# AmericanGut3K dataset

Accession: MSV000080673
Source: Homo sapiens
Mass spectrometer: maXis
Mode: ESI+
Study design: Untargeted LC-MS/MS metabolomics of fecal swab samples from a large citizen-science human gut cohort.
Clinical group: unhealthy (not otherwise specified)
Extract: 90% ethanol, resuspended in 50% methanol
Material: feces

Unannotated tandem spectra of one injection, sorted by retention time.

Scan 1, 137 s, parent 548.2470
strong (>30%): 548.248
medium (5-30%): 115.087 136.080 175.121 188.073 236.113 244.092 362.067 503.221 504.228 520.250 521.257 545.133 546.234

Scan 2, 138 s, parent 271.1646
strong (>30%): 271.165
medium (5-30%): 137.061 191.067 255.092
weak (<5%): 85.084 98.034 118.060 129.104 136.075 149.010 218.079 237.126 247.102 253.154

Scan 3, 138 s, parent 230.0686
strong (>30%): 158.096 168.080 214.086
medium (5-30%): 130.067 143.073 144.079 149.014 159.098 188.073
weak (<5%): 154.063 157.088 167.019 200.066 205.973

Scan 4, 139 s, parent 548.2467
strong (>30%): 548.245
medium (5-30%): 485.229 520.245 545.230 546.215
weak (<5%): 115.089 177.815 208.090 217.098 239.095 341.068 395.210 397.042 504.217

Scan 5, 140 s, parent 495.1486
strong (>30%): 495.145
medium (5-30%): 287.150 375.200 493.197
weak (<5%): 157.022 176.050 239.134 258.097 280.800 300.988 326.097 373.079 429.220 458.231

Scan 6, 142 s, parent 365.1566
strong (>30%): 363.163 365.158
medium (5-30%): 305.156
weak (<5%): 306.162

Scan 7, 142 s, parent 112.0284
strong (>30%): 93.021 99.021 112.029
medium (5-30%): 75.009 84.015 106.029
weak (<5%): 76.981 90.018 93.073

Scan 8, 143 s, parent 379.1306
strong (>30%): 379.130
medium (5-30%): 163.027 177.046 207.051 233.072 251.082 277.098 319.137 321.127 377.141
weak (<5%): 265.096 278.095 335.126 362.146

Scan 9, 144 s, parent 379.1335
strong (>30%): 377.142 379.134
medium (5-30%): 177.048 233.068 264.105 277.093 319.134 376.133
weak (<5%): 151.078 159.033 217.086 247.091 291.120 320.133

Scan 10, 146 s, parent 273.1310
strong (>30%): 273.131
medium (5-30%): 87.042 123.122 131.002 147.118 192.918 198.149 227.058 239.163 251.075 254.095 255.101 255.197 263.123

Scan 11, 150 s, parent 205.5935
strong (>30%): 161.066 183.078
medium (5-30%): 119.004 126.043 139.052 143.001 145.017 148.057 160.058 162.068 163.027 181.039 189.045 196.085

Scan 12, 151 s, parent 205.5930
strong (>30%): 139.052 148.057 161.065 163.029 183.079
medium (5-30%): 126.046 135.076 139.074 145.017 151.112 152.062 181.040 189.044
weak (<5%): 190.002

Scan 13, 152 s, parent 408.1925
strong (>30%): 349.183 408.193
medium (5-30%): 350.186

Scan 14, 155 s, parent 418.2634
strong (>30%): 89.061 103.038 133.087 191.093 235.118 363.160 399.193 416.192 418.258
medium (5-30%): 149.013 305.165 317.679 339.214 371.223

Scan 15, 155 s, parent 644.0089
strong (>30%): 481.263 641.245 642.246
medium (5-30%): 89.057 177.086 200.085 283.166 325.187 337.069 381.109 436.345 482.267 567.609 597.260

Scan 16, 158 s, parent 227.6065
strong (>30%): 161.066 163.028 183.079 205.092 207.054
medium (5-30%): 89.060 139.053 145.018 148.060 174.073 181.039 189.043
weak (<5%): 126.043 225.067

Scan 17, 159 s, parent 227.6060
strong (>30%): 161.064 183.078 205.093 207.053
medium (5-30%): 126.044 133.101 139.052 145.018 163.030 180.102 181.034 189.042 225.062
weak (<5%): 195.201

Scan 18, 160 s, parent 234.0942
strong (>30%): 234.095
medium (5-30%): 117.062 131.000 139.057 147.041 148.058 159.037 161.066 167.019 175.083 177.062 183.076 205.094 212.081

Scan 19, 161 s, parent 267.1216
strong (>30%): 267.118
medium (5-30%): 89.062 176.104 195.022 229.054 248.134
weak (<5%): 146.097 165.129 167.021 171.046 212.057 225.088 245.101 265.151

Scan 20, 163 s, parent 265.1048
strong (>30%): 265.102
medium (5-30%): 125.025 132.081 146.075 159.129 182.861 185.131 206.024 207.122 213.138 238.944 247.152 254.108 263.190

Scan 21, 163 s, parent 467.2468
strong (>30%): 467.245
medium (5-30%): 128.070 137.099 182.088 243.922 249.062 250.101 373.122 374.123 407.184 415.202 462.843 465.196 465.262

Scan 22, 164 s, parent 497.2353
strong (>30%): 495.241 497.236
weak (<5%): 275.106 363.160 451.219 494.897 495.151

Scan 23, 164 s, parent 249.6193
strong (>30%): 161.066 163.029 205.090 207.053 227.104 233.069
medium (5-30%): 139.052 145.018 174.072 181.038 183.079 189.043 196.085 225.066

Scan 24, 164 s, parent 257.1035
strong (>30%): 147.039 160.045 257.104
medium (5-30%): 116.963 125.024 138.034 160.989 178.999 182.058 204.068 205.016 234.097 235.093 249.042

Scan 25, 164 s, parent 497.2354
strong (>30%): 495.241 497.236
medium (5-30%): 437.238
weak (<5%): 393.209 495.153

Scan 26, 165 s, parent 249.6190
strong (>30%): 161.066 163.027 205.092 207.055 227.104 233.069
medium (5-30%): 139.049 145.017 181.036 183.078 189.044 196.085 225.063 228.107

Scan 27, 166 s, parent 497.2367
strong (>30%): 495.241
medium (5-30%): 437.236 497.239
weak (<5%): 438.241

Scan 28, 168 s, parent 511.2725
strong (>30%): 509.220 511.273
medium (5-30%): 451.212
weak (<5%): 188.166 227.110 285.018 305.161 322.105 342.123 349.183 387.156 393.206 491.266 504.192

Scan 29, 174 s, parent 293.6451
strong (>30%): 207.054 233.069 251.080 271.131 277.096
medium (5-30%): 145.017 161.065 163.027 183.079 189.043 196.086 205.092 218.099 249.117

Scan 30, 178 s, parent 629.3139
strong (>30%): 629.315
medium (5-30%): 627.320
weak (<5%): 87.043 133.088 234.122 299.232 308.166 395.094 481.274 525.291 530.530 583.287 598.381 626.329
